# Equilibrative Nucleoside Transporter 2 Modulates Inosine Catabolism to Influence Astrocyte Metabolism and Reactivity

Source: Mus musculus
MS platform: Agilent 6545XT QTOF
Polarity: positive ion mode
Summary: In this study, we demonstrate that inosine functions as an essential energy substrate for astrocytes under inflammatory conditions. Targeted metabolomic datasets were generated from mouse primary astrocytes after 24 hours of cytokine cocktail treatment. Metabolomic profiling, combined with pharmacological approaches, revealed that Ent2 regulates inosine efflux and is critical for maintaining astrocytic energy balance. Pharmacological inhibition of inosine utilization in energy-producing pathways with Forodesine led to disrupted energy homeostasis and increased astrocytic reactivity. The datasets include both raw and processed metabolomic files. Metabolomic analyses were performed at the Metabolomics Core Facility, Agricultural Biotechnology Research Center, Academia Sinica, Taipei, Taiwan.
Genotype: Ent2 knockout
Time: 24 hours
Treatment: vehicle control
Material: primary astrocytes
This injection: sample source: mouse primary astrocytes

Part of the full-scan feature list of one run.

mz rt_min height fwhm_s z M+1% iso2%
1194.084 1.91 5.1e2 12 - - -
1198.078 1.91 3.1e2 8 - - -
393.049 1.92 7.9e2 6 - - -
389.055 1.92 4.9e2 4 - - -
395.046 1.93 3.8e2 8 - - -
339.048 1.93 3.2e2 4 - - -
552.058 1.94 3.7e2 9 - - -
553.056 1.94 3.1e2 9 - - -
1192.088 1.98 4.5e2 12 - - -
1196.082 2.01 4.9e2 12 - - -
126.037 2.03 6.9e2 11 - - -
141.067 2.04 1.4e3 13 - - -
181.037 2.04 1.2e3 14 - - -
124.041 2.05 8.8e2 15 - - -
339.047 2.05 2.9e2 2 - - -
52.087 2.06 1.5e3 14 - - -
90.060 2.06 9.5e2 13 - - -
230.046 2.07 1.4e3 13 - - -
143.063 2.07 1.0e3 12 - - -
234.040 2.07 8.3e2 13 - - -
196.066 2.07 8.1e2 13 - - -
249.070 2.07 4.5e2 12 - - -
283.049 2.08 1.6e3 14 - - -
246.170 2.08 1.2e3 4 - - -
71.037 2.08 1.0e3 15 - - -
107.087 2.08 9.0e2 18 - - -
289.040 2.08 5.6e2 15 - - -
150.022 2.08 1.3e3 2 - - -
199.970 2.08 5.7e2 6 - - -
194.070 2.08 5.7e2 14 - - -
73.034 2.08 3.6e2 4 - - -
342.043 2.09 6.8e2 15 - - -
290.002 2.09 6.7e2 5 - - -
235.001 2.09 4.1e2 4 - - -
142.122 2.09 3.1e2 4 - - -
183.996 2.10 1.4e3 6 - - -
119.035 2.10 1.1e3 6 - - -
291.998 2.10 5.5e2 4 - - -
490.284 2.10 5.2e2 4 - - -
130.085 2.10 2.6e2 4 - - -
181.999 2.11 1.7e3 6 - - -
110.045 2.11 7.8e2 6 - - -
94.040 2.11 7.7e2 5 - - -
95.024 2.11 7.6e2 6 - - -
345.001 2.11 7.2e2 5 - - -
185.993 2.11 5.4e2 4 - - -
197.973 2.11 5.0e2 5 - - -
202.927 2.11 4.4e2 5 - - -
93.019 2.11 3.9e2 4 - - -
83.050 2.11 3.8e2 12 - - -
81.913 2.11 3.5e2 4 - - -
285.101 2.11 3.2e2 3 - - -
83.911 2.12 1.2e3 26 - - -
343.005 2.12 7.8e2 5 - - -
399.346 2.12 7.7e2 21 - - -
233.003 2.12 6.3e2 3 - - -
55.054 2.12 5.6e2 21 - - -
186.953 2.12 5.4e2 4 - - -
111.044 2.12 5.3e2 21 - - -
288.005 2.12 5.1e2 5 - - -
425.362 2.12 4.9e2 20 - - -
341.007 2.12 4.6e2 4 - - -
236.999 2.12 4.3e2 5 - - -
83.085 2.12 4.1e2 13 - - -
346.999 2.12 3.7e2 2 - - -
82.914 2.12 3.4e2 3 - - -
149.024 2.13 1.5e3 11 - - -
81.070 2.13 9.1e2 21 - - -
78.984 2.13 6.1e2 5 - - -
427.377 2.13 6.0e2 20 - - -
199.983 2.13 5.0e2 19 - - -
188.951 2.13 5.0e2 4 - - -
100.075 2.13 4.9e2 5 - - -
358.978 2.13 3.9e2 3 - - -
200.039 2.13 3.7e2 5 - - -
135.080 2.13 3.4e2 5 - - -
360.976 2.13 3.2e2 3 - - -
446.258 2.13 8.9e2 5 - - -
314.091 2.13 7.6e2 6 - - -
125.071 2.13 7.4e2 23 - - -
141.091 2.13 4.2e2 5 - - -
204.925 2.13 3.8e2 4 - - -
95.086 2.14 1.0e3 21 - - -
80.948 2.14 7.1e2 13 - - -
109.101 2.14 6.6e2 22 - - -
152.070 2.14 6.1e2 4 - - -
281.189 2.14 5.3e2 7 - - -
244.153 2.14 5.0e2 6 - - -
108.045 2.14 4.2e2 7 - - -
85.065 2.14 4.2e2 23 - - -
114.893 2.14 3.6e2 11 - - -
313.096 2.14 3.1e2 4 - - -
126.020 2.14 3.0e2 4 - - -
165.090 2.14 2.9e2 4 - - -
637.383 2.15 8.1e2 6 1 40 -
121.101 2.15 7.2e2 22 - - -
109.064 2.15 6.0e2 6 - - -
57.070 2.15 3.7e2 3 - - -
154.086 2.15 3.1e2 4 - - -
179.107 2.15 3.1e2 6 - - -
123.081 2.16 1.5e3 22 - - -
112.895 2.16 8.7e2 11 - - -
90.037 2.16 6.6e2 5 - - -
96.922 2.16 6.6e2 13 - - -
385.206 2.16 3.8e2 4 - - -
150.111 2.16 3.3e2 4 - - -
337.141 2.16 2.8e2 3 - - -
59.049 2.16 2.8e2 4 - - -
402.233 2.17 1.1e3 5 - - -
153.091 2.17 5.3e2 22 - - -
239.045 2.17 5.0e2 5 - - -
57.034 2.17 4.9e2 9 - - -
112.076 2.17 3.7e2 6 - - -
170.044 2.18 9.2e2 6 - - -
171.059 2.18 6.1e2 4 - - -
129.102 2.18 4.2e2 21 - - -
121.064 2.18 3.9e2 12 - - -
86.006 2.18 3.3e2 4 - - -
86.990 2.18 1.7e3 5 - - -
85.028 2.18 1.6e3 10 - - -
315.111 2.18 1.5e3 5 - - -
56.049 2.18 1.5e3 6 - - -
102.055 2.18 1.1e3 6 - - -
183.076 2.18 9.1e2 5 - - -
243.040 2.18 6.2e2 5 - - -
112.022 2.18 4.0e2 4 - - -
155.107 2.18 3.3e2 7 - - -
96.056 2.18 2.6e2 3 - - -
229.155 2.18 2.4e2 3 - - -
73.011 2.19 1.2e3 5 - - -
157.043 2.19 9.3e2 7 - - -
341.180 2.19 8.9e2 7 - - -
115.076 2.19 8.1e2 20 - - -
80.050 2.19 6.4e2 6 - - -
144.011 2.19 6.0e2 7 - - -
210.050 2.19 4.7e2 5 - - -
139.032 2.19 4.6e2 5 - - -
121.040 2.19 3.6e2 5 - - -
216.116 2.20 1.6e3 8 - - -
107.049 2.20 1.6e3 7 - - -
70.065 2.20 1.5e3 6 - - -
79.054 2.20 1.1e3 9 - - -
358.206 2.20 1.0e3 6 - - -
93.070 2.20 9.0e2 17 - - -
98.006 2.20 3.4e2 4 - - -
180.102 2.20 3.1e2 4 - - -
74.060 2.20 2.6e2 5 - - -
131.049 2.21 1.1e3 6 - - -
190.014 2.21 8.2e2 10 - - -
239.186 2.21 8.0e2 7 - - -
173.081 2.21 4.2e2 8 - - -
105.070 2.21 4.1e2 8 - - -
91.054 2.22 9.2e2 9 - - -
156.048 2.22 5.9e2 8 - - -
154.033 2.22 3.5e2 5 - - -
169.062 2.22 2.9e2 4 - - -
247.074 2.23 9.2e2 8 - - -
82.065 2.23 8.9e2 45 - - -
127.075 2.23 5.8e2 17 - - -
199.090 2.23 5.7e2 7 - - -
149.059 2.23 4.6e2 6 - - -
319.135 2.23 4.4e2 8 - - -
276.178 2.23 3.7e2 15 - - -
447.343 2.23 3.0e2 3 - - -
147.988 2.23 1.5e3 6 - - -
89.042 2.23 5.5e2 9 - - -
85.910 2.23 4.6e2 23 - - -
82.946 2.23 3.5e2 3 - - -
226.107 2.23 2.8e2 8 - - -
89.059 2.24 7.4e2 15 - - -
169.085 2.24 6.9e2 22 - - -
314.180 2.24 5.8e2 8 - - -
124.086 2.24 4.8e2 45 - - -
372.007 2.24 4.7e2 2 - - -
97.051 2.24 4.2e2 9 - - -
143.073 2.24 3.5e2 5 - - -
108.080 2.24 3.2e2 5 - - -
168.065 2.25 1.3e3 5 - - -
253.075 2.25 9.9e2 5 - - -
130.065 2.25 6.8e2 5 - - -
118.066 2.25 5.4e2 9 - - -
139.051 2.25 4.7e2 19 - - -
251.982 2.25 4.5e2 20 - - -
117.023 2.25 3.9e2 4 - - -
156.077 2.26 7.2e2 5 - - -
242.126 2.26 7.2e2 10 - - -
227.095 2.26 6.5e2 5 - - -
233.157 2.26 6.1e2 13 - - -
137.097 2.26 5.3e2 21 - - -
142.064 2.26 4.1e2 5 - - -
180.102 2.26 3.3e2 7 - - -
225.080 2.26 3.3e2 4 - - -
199.108 2.26 3.0e2 2 - - -
200.095 2.27 1.1e3 10 - - -
240.043 2.27 9.5e2 4 - - -
205.096 2.27 9.0e2 7 - - -
99.044 2.27 8.6e2 22 - - -
111.080 2.27 8.4e2 16 - - -
392.195 2.27 6.0e2 5 - - -
144.081 2.27 5.4e2 7 - - -
123.117 2.27 5.0e2 21 - - -
196.053 2.27 4.8e2 4 - - -
167.068 2.27 4.7e2 11 - - -
124.025 2.27 4.5e2 25 - - -
175.041 2.27 3.5e2 6 - - -
95.060 2.28 1.2e3 5 - - -
146.060 2.28 1.1e3 7 - - -
123.055 2.28 5.5e2 23 - - -
75.055 2.28 4.7e2 5 - - -
136.034 2.28 4.0e2 7 - - -
140.056 2.28 2.6e2 6 - - -
201.101 2.28 9.7e2 9 - - -
182.079 2.28 7.7e2 12 - - -
117.057 2.28 4.6e2 7 - - -
119.087 2.28 3.9e2 17 - - -
165.054 2.28 3.5e2 16 - - -
249.060 2.28 3.4e2 6 - - -
130.085 2.28 3.0e2 5 - - -
83.060 2.29 1.5e3 46 - - -
355.117 2.29 8.8e2 10 - - -
109.051 2.29 4.2e2 8 - - -
156.139 2.29 3.7e2 16 - - -
139.075 2.30 6.0e2 21 - - -
82.998 2.30 5.7e2 28 - - -
133.086 2.30 5.3e2 14 - - -
155.107 2.30 3.7e2 10 - - -
125.060 2.30 3.7e2 5 - - -
165.091 2.30 3.2e2 5 - - -
275.110 2.31 9.7e2 5 - - -
326.091 2.31 4.8e2 10 - - -
207.122 2.31 4.5e2 5 - - -
106.066 2.31 3.1e2 5 - - -
128.070 2.32 4.8e2 21 - - -
215.138 2.32 4.0e2 4 - - -
421.328 2.33 4.3e2 17 - - -
131.070 2.33 4.2e2 12 - - -
181.123 2.33 3.8e2 7 - - -
179.106 2.33 3.0e2 4 - - -
367.160 2.33 2.7e2 3 - - -
307.044 2.33 1.1e3 12 - - -
199.054 2.33 5.8e2 5 - - -
143.154 2.33 4.3e2 42 - - -
141.091 2.33 3.8e2 9 - - -
211.070 2.33 3.4e2 2 - - -
226.107 2.33 3.0e2 3 - - -
109.039 2.33 2.7e2 6 - - -
101.070 2.34 9.3e2 7 - - -
229.028 2.34 4.5e2 3 - - -
195.138 2.34 3.7e2 20 - - -
325.167 2.34 2.8e2 2 - - -
240.077 2.35 1.7e3 4 - - -
100.040 2.35 1.4e3 4 - - -
213.032 2.35 1.1e3 4 - - -
228.098 2.35 9.5e2 5 - - -
98.006 2.35 8.5e2 4 - - -
126.001 2.35 7.0e2 4 - - -
162.021 2.35 6.7e2 5 - - -
324.006 2.35 4.0e2 4 - - -
168.011 2.36 8.6e2 5 - - -
250.080 2.36 8.4e2 4 - - -
222.084 2.36 8.3e2 4 - - -
101.060 2.36 7.5e2 21 - - -
233.058 2.36 7.0e2 5 - - -
188.037 2.36 4.3e2 4 - - -
90.111 2.36 4.3e2 19 - - -
173.037 2.36 4.3e2 2 - - -
102.055 2.36 4.3e2 4 - - -
216.080 2.36 4.2e2 4 - - -
176.065 2.36 3.8e2 7 - - -
144.012 2.36 3.6e2 4 - - -
255.041 2.36 3.5e2 2 - - -
393.285 2.36 3.4e2 16 - - -
228.193 2.36 2.8e2 7 - - -
303.185 2.37 1.3e3 7 - - -
306.049 2.37 1.1e3 4 - - -
204.116 2.37 8.3e2 4 - - -
395.089 2.37 7.5e2 7 - - -
247.057 2.37 6.8e2 5 - - -
102.001 2.37 6.3e2 5 - - -
322.022 2.37 5.7e2 4 - - -
108.080 2.37 3.5e2 9 - - -
128.016 2.38 1.6e3 4 - - -
386.083 2.38 1.2e3 9 - - -
159.059 2.38 8.9e2 4 - - -
96.080 2.38 7.9e2 43 - - -
95.024 2.38 5.3e2 6 - - -
122.096 2.38 4.3e2 44 - - -
155.081 2.38 4.1e2 5 - - -
356.138 2.38 3.7e2 2 - - -
391.284 2.38 3.7e2 18 - - -
157.086 2.38 3.4e2 9 - - -
173.074 2.38 3.0e2 2 - - -
211.134 2.38 2.9e2 7 - - -
125.107 2.38 1.6e3 45 - - -
223.021 2.38 1.5e3 4 - - -
202.107 2.38 9.7e2 4 - - -
223.976 2.38 9.3e2 21 - - -
59.049 2.38 4.8e2 13 - - -
158.050 2.38 4.2e2 2 - - -
234.090 2.38 3.6e2 11 - - -
156.048 2.38 3.0e2 4 - - -
127.086 2.39 1.3e3 3 - - -
90.055 2.39 1.2e3 4 - - -
138.066 2.39 1.2e3 20 - - -
209.101 2.39 9.9e2 5 - - -
98.975 2.40 1.6e3 24 - - -
187.108 2.40 1.2e3 4 - - -
231.084 2.40 1.2e3 4 - - -
103.039 2.40 1.1e3 14 - - -
163.096 2.40 8.5e2 5 - - -
266.074 2.40 8.0e2 6 - - -
184.096 2.40 7.4e2 5 - - -
169.094 2.40 6.8e2 3 - - -
183.087 2.40 6.0e2 3 - - -
183.102 2.40 5.4e2 20 - - -
109.064 2.40 5.4e2 11 - - -
196.169 2.40 2.8e2 3 - - -
87.044 2.41 1.1e3 5 - - -
113.059 2.41 8.9e2 22 - - -
109.076 2.41 8.0e2 10 - - -
100.076 2.41 7.6e2 6 - - -
72.045 2.41 3.8e2 2 - - -
160.901 2.41 3.6e2 6 - - -
118.122 2.41 3.6e2 6 - - -
89.071 2.42 8.4e2 4 - - -
202.179 2.42 6.3e2 46 - - -
269.162 2.42 5.5e2 2 - - -
111.055 2.42 3.3e2 4 - - -
104.071 2.43 1.4e3 9 - - -
175.107 2.43 1.0e3 4 - - -
231.025 2.43 5.7e2 41 - - -
222.113 2.43 4.3e2 25 - - -
335.105 2.43 1.6e3 3 - - -
143.027 2.43 6.3e2 3 - - -
216.031 2.43 5.7e2 20 - - -
112.095 2.43 2.9e2 8 - - -
128.953 2.44 1.5e3 7 - - -
144.927 2.44 9.9e2 9 - - -
157.169 2.44 4.5e2 18 - - -
292.095 2.44 3.1e2 6 - - -
195.122 2.45 4.6e2 9 - - -
162.013 2.47 7.4e2 3 - - -
372.248 2.47 5.6e2 6 - - -
69.070 2.48 4.8e2 9 - - -
128.126 2.48 4.1e2 24 - - -
288.288 2.48 2.4e2 3 - - -
135.068 2.49 1.2e3 5 - - -
147.169 2.49 8.5e2 19 - - -
159.002 2.49 7.9e2 5 - - -
134.060 2.49 6.1e2 5 - - -
96.011 2.49 4.6e2 11 - - -
99.099 2.49 4.5e2 27 - - -
140.125 2.49 4.0e2 4 - - -
342.123 2.50 1.4e3 3 - - -
262.002 2.50 8.4e2 3 - - -
181.005 2.50 7.2e2 4 - - -
229.129 2.50 6.5e2 8 - - -
153.010 2.50 6.3e2 4 - - -
113.016 2.50 4.5e2 2 - - -
156.139 2.50 4.2e2 6 - - -
198.197 2.51 9.1e2 19 - - -
275.979 2.51 5.3e2 3 - - -
85.050 2.51 3.1e2 6 - - -
159.116 2.52 4.8e2 9 - - -
204.044 2.52 4.6e2 2 - - -
157.169 2.52 4.1e2 5 - - -
281.988 2.52 4.0e2 11 - - -
172.181 2.52 3.7e2 16 - - -
86.060 2.53 1.6e3 4 - - -
78.005 2.53 4.8e2 11 - - -
94.041 2.53 3.6e2 4 - - -
198.087 2.53 1.5e3 3 - - -
185.015 2.53 4.5e2 8 - - -
389.996 2.54 7.9e2 3 - - -
79.054 2.54 3.2e2 3 - - -
117.023 2.54 2.9e2 3 - - -
259.165 2.55 1.5e3 3 - - -
300.100 2.55 1.4e3 3 - - -
221.059 2.55 9.4e2 3 - - -
114.091 2.55 6.2e2 4 - - -
358.048 2.55 5.0e2 3 - - -
305.025 2.55 4.8e2 3 - - -
134.118 2.55 4.4e2 7 - - -
394.121 2.55 4.0e2 2 - - -
430.069 2.55 3.6e2 2 - - -
152.979 2.55 2.7e2 4 - - -
59.060 2.56 1.1e3 8 - - -
121.040 2.58 8.3e2 3 - - -
196.169 2.58 3.5e2 10 - - -
196.143 2.58 3.4e2 24 - - -
331.110 2.58 1.6e3 2 - - -
95.060 2.58 1.5e3 2 - - -
283.069 2.58 1.2e3 3 - - -
277.061 2.58 1.1e3 2 - - -
201.087 2.58 6.6e2 3 - - -
299.043 2.58 6.4e2 2 - - -
96.068 2.58 5.1e2 7 - - -
519.381 2.58 4.1e2 14 - - -
144.065 2.58 3.8e2 7 - - -
219.043 2.59 1.2e3 4 - - -
